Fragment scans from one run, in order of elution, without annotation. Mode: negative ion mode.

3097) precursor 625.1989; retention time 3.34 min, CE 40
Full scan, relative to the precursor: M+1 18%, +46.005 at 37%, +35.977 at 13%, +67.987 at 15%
106.955:13|172.206:12|206.183:13|217.033:100|300.977:24

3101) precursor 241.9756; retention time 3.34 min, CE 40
70.985:21|78.958:100|89.024:22|103.920:34|153.997:22|155.977:19|158.961:21|168.045:35|189.940:20|197.988:79

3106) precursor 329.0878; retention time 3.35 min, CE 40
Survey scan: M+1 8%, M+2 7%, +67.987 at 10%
59.013:57|61.988:83|63.907:45|69.953:38|70.081:45|89.024:64|118.128:37|136.991:40|159.050:42|167.036:47|198.939:55|300.965:79|301.005:100|329.092:80

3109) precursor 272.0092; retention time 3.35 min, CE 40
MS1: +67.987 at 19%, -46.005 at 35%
62.472:28|62.475:41|65.122:23|90.329:24|90.420:23|100.040:23|102.576:23|105.832:22|226.006:100|243.868:31

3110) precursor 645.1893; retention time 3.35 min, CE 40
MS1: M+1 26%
217.800:100|300.998:30|308.751:13|523.836:16|551.654:13

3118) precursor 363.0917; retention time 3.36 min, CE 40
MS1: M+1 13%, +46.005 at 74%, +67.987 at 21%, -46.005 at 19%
58.039:11|59.013:23|94.900:14|216.077:33|216.102:100|241.020:16|295.104:62|300.972:15|301.003:28

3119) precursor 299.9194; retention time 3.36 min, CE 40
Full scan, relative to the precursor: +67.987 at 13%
90.918:53|187.943:100|272.322:57|276.341:62|297.271:68

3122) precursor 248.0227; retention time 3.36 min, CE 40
186.023:100|191.934:74|219.928:42|223.098:50

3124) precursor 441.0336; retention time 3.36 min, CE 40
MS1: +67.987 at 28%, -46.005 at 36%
132.004:40|161.010:29|214.176:29|214.214:48|214.231:100|300.994:56|304.918:35

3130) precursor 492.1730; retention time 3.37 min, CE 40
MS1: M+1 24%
150.057:39|213.832:95|213.844:100|213.889:46|258.812:32|301.006:47|336.011:33|386.384:37|492.178:61

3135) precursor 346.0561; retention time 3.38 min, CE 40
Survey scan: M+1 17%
64.075:17|78.958:100|96.969:22|159.039:17|211.004:18|290.702:20|300.998:35

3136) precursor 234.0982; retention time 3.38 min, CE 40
83.875:27|91.980:28|93.943:32|99.985:29|101.924:65|234.101:100

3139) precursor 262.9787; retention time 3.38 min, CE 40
54.955:48|69.069:49|111.009:85|151.001:100

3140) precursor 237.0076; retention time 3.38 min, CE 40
74.908:19|103.921:27|104.996:25|115.004:65|120.997:100|132.991:29|148.992:20|152.997:32

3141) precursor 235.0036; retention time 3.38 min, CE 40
80.900:84|158.995:100|231.732:94

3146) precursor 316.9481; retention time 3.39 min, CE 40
112.985:72|136.910:15|159.012:13|171.894:12|217.144:100|301.002:28

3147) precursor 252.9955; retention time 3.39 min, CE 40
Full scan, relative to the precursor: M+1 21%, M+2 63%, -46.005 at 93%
58.020:40|96.960:38|119.012:45|128.955:38|163.002:78|200.048:34|206.993:100|212.190:36|217.147:50|252.997:58

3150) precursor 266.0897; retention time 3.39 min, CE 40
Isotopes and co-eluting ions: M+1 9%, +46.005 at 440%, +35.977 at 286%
107.036:6|130.088:3|133.016:5|134.046:100|150.041:20|156.051:3|214.874:33|219.846:16|219.986:11|237.996:7|266.090:53

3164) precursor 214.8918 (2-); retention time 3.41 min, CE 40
59.013:32|61.987:39|66.058:23|71.013:25|72.992:22|89.024:28|98.454:25|126.913:100|129.020:27|147.030:28|147.066:33|147.359:28|170.904:75|218.285:24|221.589:30|221.611:73|271.622:28|283.154:25|334.513:26

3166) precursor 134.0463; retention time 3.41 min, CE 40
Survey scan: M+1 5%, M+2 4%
60.031:69|62.368:73|82.441:69|113.778:70|134.048:100

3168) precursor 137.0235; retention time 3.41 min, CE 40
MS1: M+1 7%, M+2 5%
58.131:99|62.382:100|75.870:90|115.229:96

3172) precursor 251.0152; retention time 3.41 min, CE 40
84.034:29|99.103:31|121.027:34|183.029:100

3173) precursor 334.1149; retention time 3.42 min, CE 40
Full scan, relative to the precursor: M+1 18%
74.988:34|86.876:30|112.041:65|174.920:40|187.020:35|190.810:30|218.979:100|219.005:94

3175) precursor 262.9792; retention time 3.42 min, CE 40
75.103:53|86.885:55|111.008:75|151.002:100|188.175:54|216.883:91|216.923:79

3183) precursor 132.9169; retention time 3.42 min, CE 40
53.851:100|81.593:91

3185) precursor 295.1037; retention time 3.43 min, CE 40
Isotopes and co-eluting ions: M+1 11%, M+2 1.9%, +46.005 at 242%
59.013:41|71.013:19|72.042:2|85.029:4|89.023:27|101.023:14|113.024:11|119.034:15|130.984:3|143.035:2|164.927:2|209.885:3|295.104:100

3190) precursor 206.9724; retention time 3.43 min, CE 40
59.013:2|73.029:3|75.002:15|92.995:6|118.992:60|139.001:2|161.045:15|162.960:2|162.982:100|163.027:3|177.020:3|206.972:46

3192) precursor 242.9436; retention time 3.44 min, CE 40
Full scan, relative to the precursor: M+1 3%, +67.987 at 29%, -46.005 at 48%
87.119:3|118.967:15|146.960:77|159.077:3|174.955:100

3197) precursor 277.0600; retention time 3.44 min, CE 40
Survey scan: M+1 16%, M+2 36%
58.955:9|187.026:16|214.112:31|214.138:100|249.029:11

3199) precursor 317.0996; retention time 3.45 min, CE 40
89.024:44|112.985:100|148.875:15|215.775:31|241.956:17|282.307:17|310.743:16

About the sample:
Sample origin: Triticum aestivum
Instrument: Thermo Q Exactive HF-X Orbitrap
Method: negative polarity, C18
Strain: Zhengmai 7698
Extract: 80% methanol
Material: grain
Sample: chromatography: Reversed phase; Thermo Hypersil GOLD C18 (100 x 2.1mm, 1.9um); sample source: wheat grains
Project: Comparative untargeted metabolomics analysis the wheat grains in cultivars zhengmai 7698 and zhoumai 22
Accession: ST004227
